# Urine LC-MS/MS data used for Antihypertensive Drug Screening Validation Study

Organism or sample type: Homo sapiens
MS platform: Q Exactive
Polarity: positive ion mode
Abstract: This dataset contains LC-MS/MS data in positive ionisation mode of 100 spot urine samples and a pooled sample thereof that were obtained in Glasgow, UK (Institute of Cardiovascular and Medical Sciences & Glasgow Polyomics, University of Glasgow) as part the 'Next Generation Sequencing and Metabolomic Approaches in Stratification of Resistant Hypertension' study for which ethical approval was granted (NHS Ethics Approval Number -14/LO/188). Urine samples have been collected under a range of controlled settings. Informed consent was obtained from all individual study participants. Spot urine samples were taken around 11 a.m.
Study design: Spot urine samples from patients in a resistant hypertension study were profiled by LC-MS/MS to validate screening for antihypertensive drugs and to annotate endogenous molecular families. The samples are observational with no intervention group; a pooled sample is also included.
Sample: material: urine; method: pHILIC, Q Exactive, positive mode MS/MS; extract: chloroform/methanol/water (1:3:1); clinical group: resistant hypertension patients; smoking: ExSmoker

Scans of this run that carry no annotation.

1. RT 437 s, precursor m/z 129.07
# mz,Relative intensity
111.0443,1
83.0607,100
56.0498,12

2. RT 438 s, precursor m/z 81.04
# mz,Relative intensity
72.9726,3
54.0343,100
53.9978,36
53.0389,5

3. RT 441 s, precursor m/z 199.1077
# mz,Relative intensity
199.1073,100
181.0965,33
171.0880,11
163.0871,44
158.0267,6
156.0648,8
153.1386,4
151.0870,5
145.0757,7
137.0700,4
135.0916,36
133.0757,23
125.0706,14
122.0843,4
121.0761,48
111.1164,5
111.0553,4
109.0764,40
108.0676,13
107.0603,4
100.0755,29
97.0756,4
80.0491,6
72.0804,6
70.0649,4
69.0701,11
66.0341,11
61.0284,7

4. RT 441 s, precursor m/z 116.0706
# mz,Relative intensity
116.0710,57
99.0437,33
98.0601,29
71.0493,100
70.0650,17
57.0337,12
56.0497,4
55.0544,6
55.0183,21
53.0026,2

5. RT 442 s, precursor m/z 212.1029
# mz,Relative intensity
212.1017,87
195.0766,2
194.0947,7
184.1084,2
170.0925,19
168.0700,4
166.0972,63
153.0667,2
148.0869,2
138.1026,12
136.0874,2
125.0702,6
124.0866,100
123.0107,7
121.0760,5
109.0763,28
97.0759,6
96.0682,11
95.0600,6
90.0912,6
88.0761,3
83.0607,21
81.0446,5
72.0811,9
70.0649,23
68.0496,7
58.0655,11
56.0497,6

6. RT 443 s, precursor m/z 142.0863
# mz,Relative intensity
142.0866,100
127.0628,1
124.0763,1
114.0553,1
101.0791,1
100.0757,5
97.0884,1
96.0810,74
94.0649,1
86.0597,1
82.0653,4
81.0572,2
80.0491,1
72.0806,7
70.0655,2
69.0701,4
68.0498,77
56.0500,5
55.0545,5

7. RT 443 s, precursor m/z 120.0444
# mz,Relative intensity
120.0441,69
110.0598,3
92.0497,100
65.0388,73
53.0027,1

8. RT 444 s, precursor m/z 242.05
# mz,Relative intensity
224.8137,2
224.0929,3
212.1048,4
201.0073,43
200.9725,2
196.1093,2
184.0044,2
170.0928,2
166.0975,10
162.0552,3
152.0319,100
139.0235,33
134.0596,3
124.0868,2
122.0601,2
114.0657,3
111.0432,2
80.0491,2
62.9293,2
56.0828,2

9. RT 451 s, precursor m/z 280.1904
# mz,Relative intensity
280.1910,25
266.1995,2
266.1386,6
265.1980,17
264.1971,100
235.9114,1
233.9149,1
220.0627,1
212.8978,1
210.8995,1
169.0601,1
130.0500,2
58.0655,36

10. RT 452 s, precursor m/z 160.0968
# mz,Relative intensity
160.0963,11
142.0864,44
118.0860,1
114.1281,1
114.0912,6
101.0598,4
100.0754,100
98.0960,3
98.0601,3
96.0809,12
86.0604,26
83.0492,1
82.0652,3
70.0650,7
69.0335,2
68.0496,10
59.0493,3
58.0655,1
56.0499,9
55.0546,5

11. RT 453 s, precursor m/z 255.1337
# mz,Relative intensity
255.1340,100
213.1248,43
167.1193,6
150.0912,82
142.0866,4
132.0810,4
130.0868,10
130.0499,24
129.0655,12
122.0959,10
109.0653,42
109.0288,10
105.0702,4
101.0715,31
96.0443,4
84.0809,79
84.0444,96
82.0286,4
81.0697,35
81.0334,20
80.0498,5
79.0543,18
70.0655,4
68.0496,3
67.0544,12
56.0498,18
53.0389,4
53.0026,3

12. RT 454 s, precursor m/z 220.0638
# mz,Relative intensity
187.8831,4
178.0541,7
162.0219,4
137.0137,1
130.0502,90
116.0165,1
114.0368,3
112.0399,8
97.0104,4
90.0548,1
88.0394,100
84.0445,56
81.0571,4
80.0491,4
75.0314,2
74.0232,5
74.0057,4
73.0105,4
62.9293,1
60.0443,1
56.0499,40

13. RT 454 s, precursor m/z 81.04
# mz,Relative intensity
54.0343,100
53.9977,31
53.0389,10

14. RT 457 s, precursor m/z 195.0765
# mz,Relative intensity
195.0764,4
154.0612,2
154.0504,6
126.0553,1
125.0705,7
120.0440,100
113.0603,3
92.0497,33
70.0650,5
65.0387,19

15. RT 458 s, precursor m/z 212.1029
# mz,Relative intensity
195.0762,32
194.0941,6
171.1114,1
170.0925,21
168.0700,1
166.0972,23
153.0670,5
148.0869,1
125.0704,29
124.0866,100
123.0108,6
109.0763,24
97.0757,5
96.0683,9
95.0599,4
90.0913,5
88.0761,1
83.0607,19
81.0446,4
72.0805,5
70.0650,14
68.0497,5
67.0419,1
58.0656,8
56.0499,5

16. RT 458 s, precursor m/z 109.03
# mz,Relative intensity
109.0321,40
91.0213,5
82.8657,2
65.0059,54
62.9900,100
54.9703,2

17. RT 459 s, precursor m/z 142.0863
# mz,Relative intensity
142.0866,100
114.0553,3
97.0884,1
96.0810,66
86.0604,1
82.0653,1
70.0649,1
68.0498,77
56.0499,5
55.0547,1

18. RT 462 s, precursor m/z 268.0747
# mz,Relative intensity
268.0765,11
251.0486,1
227.1042,1
222.0703,1
181.0434,100
179.0272,2
166.0204,15
149.0713,1
148.0631,14
138.0251,7
133.0394,7
123.0678,4
111.0134,2
105.0447,1
98.9840,3
88.0394,9
84.0444,2
70.0649,1
70.0288,1

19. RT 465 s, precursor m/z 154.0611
# mz,Relative intensity
154.0613,90
136.0751,19
136.0512,35
126.0554,6
112.0509,100
110.0718,1
110.0597,3
108.0805,4
108.0442,4
95.0240,64
94.0398,1
69.0449,10
68.0129,46
52.0185,1

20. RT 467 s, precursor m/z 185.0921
# mz,Relative intensity
185.0910,93
167.0826,71
149.0714,100
143.0813,5
142.0609,14
137.0719,10
131.0606,22
126.0259,3
124.0501,11
123.0548,18
121.0762,79
120.0677,6
119.0610,41
111.0556,39
108.0677,5
107.0606,74
106.0526,9
98.0601,6
97.0395,13
95.0602,40
94.0649,3
94.0521,19
93.0447,18
81.0447,3
80.0493,11
66.0342,13
61.0285,9
55.0179,7

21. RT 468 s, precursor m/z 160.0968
# mz,Relative intensity
160.0965,14
142.0863,84
114.0908,6
114.0553,1
101.0598,3
100.0754,100
98.0601,1
96.0808,22
86.0604,3
83.0492,1
82.0652,1
70.0655,11
68.0496,20
59.0493,1
56.0498,9
55.0547,7

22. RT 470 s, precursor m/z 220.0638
# mz,Relative intensity
210.8998,4
202.1065,9
196.8823,11
187.8828,25
185.0814,2
184.0964,6
178.0542,2
174.1119,3
162.0218,3
156.0853,1
130.0500,58
124.0762,3
116.0343,4
112.0396,7
112.0217,1
90.0548,19
88.0392,100
85.0650,3
84.0444,29
74.0238,3
73.0105,3
72.0444,1
70.0288,3
67.0544,4
62.9293,10
56.0498,24
55.0546,1
55.0179,1

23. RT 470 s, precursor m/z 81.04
# mz,Relative intensity
60.0642,2
54.0343,100
53.9977,45

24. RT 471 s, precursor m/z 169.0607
# mz,Relative intensity
169.0602,35
167.0558,3
158.0587,1
154.0613,1
152.0343,10
151.0608,7
142.0865,2
141.0671,1
134.0595,1
130.0645,7
125.0707,39
123.0549,100
97.0758,37
96.0685,24
96.0442,3
95.0603,24
84.0444,8
82.0525,1
82.0286,1
81.0449,9
78.0337,1
70.0649,3
68.0496,5
58.0659,2
56.0497,3
55.0179,1
54.0343,7

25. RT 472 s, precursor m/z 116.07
# mz,Relative intensity
116.0711,87
99.1045,3
98.0602,100
87.0441,3
74.0601,4
73.0519,3
72.0444,19
71.0492,6
70.0650,51
69.0335,4
68.1008,3
55.0543,25
55.0183,22
53.0389,4

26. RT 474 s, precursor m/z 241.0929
# mz,Relative intensity
241.0928,1
224.0674,2
206.0580,1
196.0988,1
177.0578,3
171.1135,2
170.0569,2
152.0445,1
136.0755,1
136.0514,4
128.0451,100
127.0612,11
125.1082,6
110.0706,4
110.0345,25
98.0601,1
97.0285,4
93.0700,1
84.0809,4
82.0399,2
71.0492,3
70.0655,2
69.0449,2
67.0180,24
58.0657,8
57.0338,8
55.0295,7
53.0026,3

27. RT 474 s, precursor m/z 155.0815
# mz,Relative intensity
155.0819,19
137.0714,57
114.0911,2
109.0763,15
95.0601,100
68.0497,8
54.0342,2

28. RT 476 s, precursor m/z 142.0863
# mz,Relative intensity
142.0865,100
114.0553,2
100.0757,16
96.0810,65
95.0600,1
86.0596,1
82.0652,4
70.0655,1
68.0497,90
56.0497,5
55.0547,1

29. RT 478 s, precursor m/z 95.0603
# mz,Relative intensity
95.0601,72
68.0496,13
67.0544,3
54.0343,76
53.9978,100

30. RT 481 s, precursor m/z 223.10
# mz,Relative intensity
223.0976,12
205.0901,26
182.0806,6
149.0229,3
141.0907,48
136.0754,3
123.0804,62
122.0267,3
115.0752,6
99.0801,5
99.0437,8
97.0647,2
95.0854,52
95.0494,2
93.0699,5
91.0543,6
85.0285,2
81.0695,100
79.0544,22
71.0491,12
69.0698,11
67.0544,19
65.0386,2
65.0058,8
55.0546,10
55.0182,3
53.0389,8
53.0026,2

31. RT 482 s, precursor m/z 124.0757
# mz,Relative intensity
124.0761,100
109.0526,4
107.0603,1
96.0808,2
96.0443,38
94.0648,1
83.0606,3
81.0571,5
80.0498,3
79.0544,1
68.0498,3

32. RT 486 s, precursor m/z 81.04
# mz,Relative intensity
54.9127,2
54.0343,100
53.9978,41

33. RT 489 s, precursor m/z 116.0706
# mz,Relative intensity
116.0710,100
99.1045,4
98.0960,8
98.0602,64
72.0444,3
70.0650,29
69.0334,2
68.0496,1
57.0336,2
56.0497,2
55.0545,8
55.0180,35

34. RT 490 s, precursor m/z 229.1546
# mz,Relative intensity
229.1533,100
142.0867,25
124.0762,2
116.0711,2
114.0912,3
114.0555,4
97.0884,1
96.0811,7
70.0651,66
68.0496,2
60.0811,5
59.0730,2
58.0652,10
55.0183,1

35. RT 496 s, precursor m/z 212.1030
# mz,Relative intensity
194.0932,4
171.0774,7
170.0933,16
168.1134,4
168.0679,10
167.0558,4
166.0974,12
153.0668,13
150.1037,4
136.0874,38
135.0558,4
126.1024,4
124.0866,43
123.0107,43
109.0762,100
107.0604,3
97.0756,8
96.0682,49
95.0600,33
90.0913,18
88.0753,11
83.0607,9
81.0447,8
72.0810,33
70.0649,3
68.0497,17
59.0493,5
58.0655,42

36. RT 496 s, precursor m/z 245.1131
# mz,Relative intensity
199.1072,20
191.1067,8
186.0760,49
181.0826,4
168.0658,52
157.0963,14
144.0650,34
140.1074,5
140.0710,54
132.0652,17
127.0397,11
116.0711,4
114.0553,10
109.0287,20
98.0601,100
86.0967,10
86.0596,11
84.0809,22
81.0336,11
79.0544,3
74.0239,52
72.0444,5
71.0492,5
70.0651,18
68.0496,4
67.0544,4
60.0447,22
55.0184,24

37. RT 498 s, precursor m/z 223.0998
# mz,Relative intensity
223.1003,7
205.0903,26
159.1023,2
149.0246,4
141.0909,54
132.0680,2
123.0806,60
122.0267,10
115.0752,6
105.0692,2
99.0802,2
99.0437,2
97.0647,5
95.0856,53
93.0700,5
86.0596,2
81.0697,100
79.0545,22
71.0491,7
69.0700,12
67.0545,23
65.0386,2
65.0058,5
57.0336,4
55.0547,9
55.0182,5
53.0389,2
53.0026,2

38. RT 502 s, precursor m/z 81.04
# mz,Relative intensity
78.0141,2
54.0343,100
53.9977,44

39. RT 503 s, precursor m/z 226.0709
# mz,Relative intensity
208.0985,1
191.0915,5
151.0394,100
141.0547,2
117.0546,21
111.0442,2
108.0208,11
95.0494,2
85.0286,15
80.0253,1
75.0443,1
71.0492,2
67.0544,5
65.0388,7
57.0338,3
55.0183,3
53.0390,3
53.0022,1
52.0309,1

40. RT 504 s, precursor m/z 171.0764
# mz,Relative intensity
171.0774,90
125.1077,9
125.0706,100
97.0758,32
96.0685,76
95.0602,17
84.0802,1
84.0444,1
81.0447,14
68.0496,3
56.0497,3

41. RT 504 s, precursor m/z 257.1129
# mz,Relative intensity
257.1134,100
240.0873,24
192.0650,1
149.0230,8
126.0782,3
125.0706,34
121.0280,2
111.0553,1
109.0525,4
108.0443,63
98.0601,1
97.0285,1
96.0442,3
85.0285,1
82.0653,18
81.0571,3
80.0492,25
71.0128,1
69.0334,4
67.0414,1
57.0336,1
56.0497,1
55.0543,1
55.0182,1
54.0342,1
53.0391,11

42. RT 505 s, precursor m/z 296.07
# mz,Relative intensity
237.0750,9
167.0271,38
144.1015,2
137.0456,7
135.0558,1
134.0476,10
130.0501,11
109.0526,3
107.0488,27
88.0393,4
85.0286,100
84.0810,3
84.0445,9
79.0545,2
60.0810,9
58.0656,2
57.0337,4
56.0498,8
53.0389,2

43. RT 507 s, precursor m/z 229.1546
# mz,Relative intensity
229.1531,100
142.0866,28
124.0752,3
114.0914,3
114.0554,4
98.0600,1
96.0811,6
70.0651,67
68.0496,2
60.0811,6
59.0730,2
58.0652,10
55.0182,1

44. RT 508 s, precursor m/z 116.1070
# mz,Relative intensity
116.1066,100
99.1045,61
98.0960,91
98.0601,2
84.0810,22
70.0649,5

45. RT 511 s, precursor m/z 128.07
# mz,Relative intensity
86.0597,100
82.0654,15
69.0336,4
57.0452,20

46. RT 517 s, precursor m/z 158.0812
# mz,Relative intensity
158.0814,52
140.0710,15
116.0710,59
112.1118,17
112.0758,30
102.0547,2
99.0446,2
98.0960,5
98.0602,100
96.0809,3
96.0443,2
94.0649,5
85.0286,2
84.0809,7
84.0444,5
82.0652,2
81.0336,2
71.0492,6
70.0651,49
70.0399,5
68.0496,2
60.0448,13
58.0655,2
57.0336,7
56.0499,25
55.0547,2
55.0184,26
53.0389,1

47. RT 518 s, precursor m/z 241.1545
# mz,Relative intensity
241.1532,100
196.0963,4
168.1031,1
144.1012,1
128.1072,3
114.0553,1
100.1115,1
98.0960,2
84.0810,14
71.0492,1
70.0650,5
58.0656,28

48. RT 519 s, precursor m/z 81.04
# mz,Relative intensity
63.8866,2
57.0120,2
54.0343,100
53.9978,33

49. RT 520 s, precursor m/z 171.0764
# mz,Relative intensity
171.0754,100
153.0668,2
125.1077,7
125.0707,49
97.0758,15
96.0685,85
95.0602,38
81.0450,5
68.0497,5
54.0342,1

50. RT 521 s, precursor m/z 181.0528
# mz,Relative intensity
163.0417,35
145.9248,5
133.0320,8
106.0371,10
99.0437,44
91.0535,5
86.9902,5
86.9179,4
81.0336,9
75.0265,7
71.0492,19
69.0336,100
65.0053,5
61.0289,8
57.0336,4
56.9651,11
53.0389,5

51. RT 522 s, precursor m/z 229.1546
# mz,Relative intensity
229.1532,100
142.0866,28
124.0762,2
116.0699,1
114.0911,2
114.0553,5
98.0601,1
96.0809,9
70.0651,63
68.0496,2
60.0811,5
59.0730,2
58.0656,9
55.0179,1
